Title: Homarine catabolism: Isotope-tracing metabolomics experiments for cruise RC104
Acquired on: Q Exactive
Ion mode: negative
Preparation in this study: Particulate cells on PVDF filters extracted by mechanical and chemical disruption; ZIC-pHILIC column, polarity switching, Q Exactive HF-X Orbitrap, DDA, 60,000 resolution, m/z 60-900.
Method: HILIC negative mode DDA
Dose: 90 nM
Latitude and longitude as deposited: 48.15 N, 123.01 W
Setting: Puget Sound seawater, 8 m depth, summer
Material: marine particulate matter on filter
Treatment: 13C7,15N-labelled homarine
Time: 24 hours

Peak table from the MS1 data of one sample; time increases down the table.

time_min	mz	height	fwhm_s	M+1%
23.99	143.070	4.1e4	9	-
23.99	132.030	3.6e4	37	-
24.01	135.066	9.3e4	51	-
24.01	107.037	6.3e4	56	-
24.01	162.078	6.0e4	32	-
24.01	228.089	5.8e4	41	-
24.01	155.056	3.3e4	21	-
24.03	90.018	7.1e4	4	-
24.03	84.021	5.5e4	26	-
24.03	82.016	4.8e4	17	-
24.03	110.036	4.0e4	10	-
24.03	124.027	3.6e4	29	-
24.05	92.049	6.9e4	43	-
24.05	199.062	6.7e4	8	-
24.05	178.073	6.3e4	26	-
24.05	143.035	6.0e4	25	-
24.05	215.057	5.3e4	22	-
24.05	181.061	4.8e4	23	-
24.05	121.998	3.8e4	8	-
24.05	125.046	3.3e4	25	-
24.05	212.018	3.2e4	25	-
24.06	106.016	7.9e4	13	-
24.06	151.014	6.7e4	18	-
24.06	122.071	6.5e4	34	-
24.06	174.030	5.7e4	12	-
24.06	148.014	5.4e4	12	-
24.06	178.025	5.0e4	22	-
24.06	246.099	4.9e4	10	-
24.06	146.046	4.9e4	11	-
24.06	114.055	4.9e4	13	-
24.06	184.007	4.1e4	25	-
24.06	185.056	3.8e4	6	-
24.06	142.013	3.8e4	10	-
24.06	142.050	3.8e4	9	-
24.08	61.003	3.8e4	27	-
24.08	230.104	3.3e4	44	-
24.09	61.015	8.7e4	20	-
24.09	180.957	7.7e4	26	-
24.09	94.012	5.4e4	15	-
24.09	181.036	4.4e4	25	-
24.09	152.082	3.7e4	11	-
24.11	212.055	8.3e4	16	-
24.11	131.045	6.2e4	28	-
24.11	110.036	4.6e4	5	-
24.11	210.051	4.4e4	24	-
24.12	200.957	9.0e4	29	-
24.12	157.122	8.5e4	4	-
24.12	61.998	5.7e4	37	-
24.14	117.045	1.0e5	32	-
24.14	207.088	8.9e4	28	-
24.14	117.029	8.3e4	9	-
24.14	84.044	8.0e4	16	-
24.14	134.984	6.6e4	20	-
24.14	174.078	4.4e4	46	-
24.14	111.038	3.7e4	11	-
24.15	258.909	5.0e4	11	-
24.15	106.048	4.9e4	21	-
24.17	70.029	6.2e4	7	-
24.17	184.062	6.0e4	6	-
24.17	139.061	5.2e4	38	-
24.17	119.060	4.9e4	49	-
24.17	332.901	4.7e4	11	-
24.18	288.887	5.6e4	9	-
24.18	500.815	5.5e4	6	-
24.20	107.011	8.4e4	9	-
24.20	61.036	6.6e4	12	-
24.20	114.038	5.3e4	20	-
24.21	106.016	1.1e5	13	-
24.21	220.083	8.5e4	19	-
24.21	196.935	8.5e4	24	-
24.21	109.022	8.0e4	17	-
24.21	186.051	7.6e4	10	-
24.21	144.019	7.3e4	12	-
24.21	235.083	6.6e4	25	-
24.21	164.057	6.0e4	23	-
24.21	162.041	5.8e4	8	-
24.21	61.026	5.4e4	9	-
24.23	145.024	7.9e4	14	-
24.23	157.025	6.4e4	23	-
24.23	191.093	5.6e4	52	-
24.23	108.008	5.4e4	23	-
24.23	162.423	5.3e4	12	-
24.23	183.052	4.8e4	11	-
24.23	131.044	4.8e4	7	-
24.23	212.874	4.7e4	18	-
24.24	153.066	1.0e5	38	-
24.24	172.062	1.0e5	78	-
24.24	143.107	7.0e4	25	-
24.24	77.013	6.3e4	15	-
24.24	121.998	5.1e4	10	-
24.24	248.079	5.1e4	20	-
24.26	232.084	9.8e4	50	-
24.26	183.040	7.4e4	20	-
24.26	165.049	7.1e4	24	-
24.26	230.068	6.8e4	32	-
24.27	219.088	1.0e5	34	-
24.27	61.998	9.8e4	17	-
24.27	128.009	8.9e4	10	-
24.27	142.040	8.9e4	14	-
24.27	147.055	8.6e4	12	-
24.27	122.043	8.5e4	30	-
24.27	237.063	7.8e4	5	-
24.27	97.011	7.0e4	8	-
24.27	178.073	6.8e4	12	-
24.27	181.061	6.5e4	4	-
24.27	211.062	6.4e4	13	-
24.27	100.022	5.7e4	26	-
24.27	103.029	4.9e4	24	-
24.29	90.990	8.2e4	12	-
24.29	206.068	7.8e4	44	-
24.29	155.056	6.6e4	6	-
24.29	146.054	5.8e4	9	-
24.29	123.693	5.3e4	12	-
24.30	83.032	1.0e5	20	-
24.30	141.000	8.9e4	150	-
24.30	206.057	8.0e4	18	-
24.30	75.019	6.5e4	20	-
24.32	89.023	1.1e5	16	-
24.32	164.065	8.7e4	14	-
24.32	151.014	7.3e4	16	-
24.32	204.052	6.5e4	16	-
24.32	161.082	4.6e4	6	-
24.33	199.062	9.8e4	13	-
24.33	208.072	8.7e4	22	-
24.33	246.930	8.1e4	23	-
24.33	113.023	7.1e4	6	-
24.33	228.089	6.4e4	12	-
24.33	188.046	6.4e4	31	-
24.35	138.038	1.0e5	13	-
24.35	93.027	1.0e5	44	-
24.35	193.036	6.0e4	19	-
24.35	129.055	5.7e4	8	-
24.35	151.957	5.3e4	8	-
24.37	82.016	8.1e4	17	-
24.37	108.038	7.3e4	29	-
24.37	197.067	6.7e4	17	-
24.37	196.036	4.9e4	9	-
24.38	120.027	7.7e4	10	-
24.38	248.079	6.6e4	6	-
24.38	219.052	6.5e4	27	-
24.38	153.049	5.6e4	27	-
24.39	789.404	1.0e5	10	-
24.41	163.498	7.8e4	19	-
24.41	139.061	7.2e4	4	-
24.41	228.039	5.4e4	8	-
24.42	87.027	8.0e4	18	-
24.42	143.990	5.9e4	8	-
24.43	780.760	7.2e4	8	-
24.45	736.798	1.1e5	10	-
24.45	126.066	1.0e5	17	-
24.45	103.002	9.6e4	25	-
24.45	112.022	8.7e4	23	-
24.45	169.025	8.0e4	29	-
24.45	196.935	6.4e4	3	-
24.45	84.021	6.0e4	9	-
24.45	90.990	5.7e4	6	-
24.46	151.025	9.9e4	29	-
24.46	109.985	8.5e4	6	-
24.46	747.788	8.1e4	4	-
24.46	192.077	8.1e4	12	-
24.48	75.019	9.9e4	18	-
24.48	95.060	8.9e4	30	-
24.48	107.011	8.5e4	9	-
24.48	315.902	7.9e4	8	-
24.48	162.921	7.8e4	23	-
24.48	112.984	7.6e4	16	-
24.48	411.884	6.3e4	7	-
24.49	61.016	8.9e4	7	-
24.49	100.991	8.6e4	7	-
24.49	685.790	7.9e4	9	-
24.49	825.227	7.8e4	8	-
24.49	179.045	7.1e4	25	-
24.51	61.036	1.0e5	11	-
24.51	92.049	9.7e4	11	-
24.51	125.071	9.2e4	40	-
24.52	97.011	9.3e4	7	-
24.52	188.046	8.9e4	9	-
24.52	223.083	7.4e4	11	-
24.54	195.052	1.0e5	27	-
24.54	171.040	1.0e5	11	-
24.54	230.068	8.6e4	8	-
24.54	174.030	8.6e4	16	-
24.54	311.906	8.2e4	12	-
24.54	129.055	7.5e4	7	-
24.54	833.745	6.8e4	9	-
24.55	198.051	8.2e4	23	-
24.55	175.025	5.4e4	8	-
24.57	121.028	8.7e4	49	-
24.57	61.016	8.4e4	7	-
24.57	208.072	7.8e4	10	-
24.57	100.022	6.1e4	8	-
24.58	376.907	8.9e4	34	-
24.60	390.379	1.1e5	17	-
24.60	125.980	1.1e5	22	-
24.60	266.929	8.6e4	39	-
24.60	178.025	7.3e4	17	-
24.61	197.067	8.2e4	10	-
24.61	183.040	7.6e4	8	-
24.61	100.978	7.4e4	10	-
24.63	739.759	1.1e5	5	-
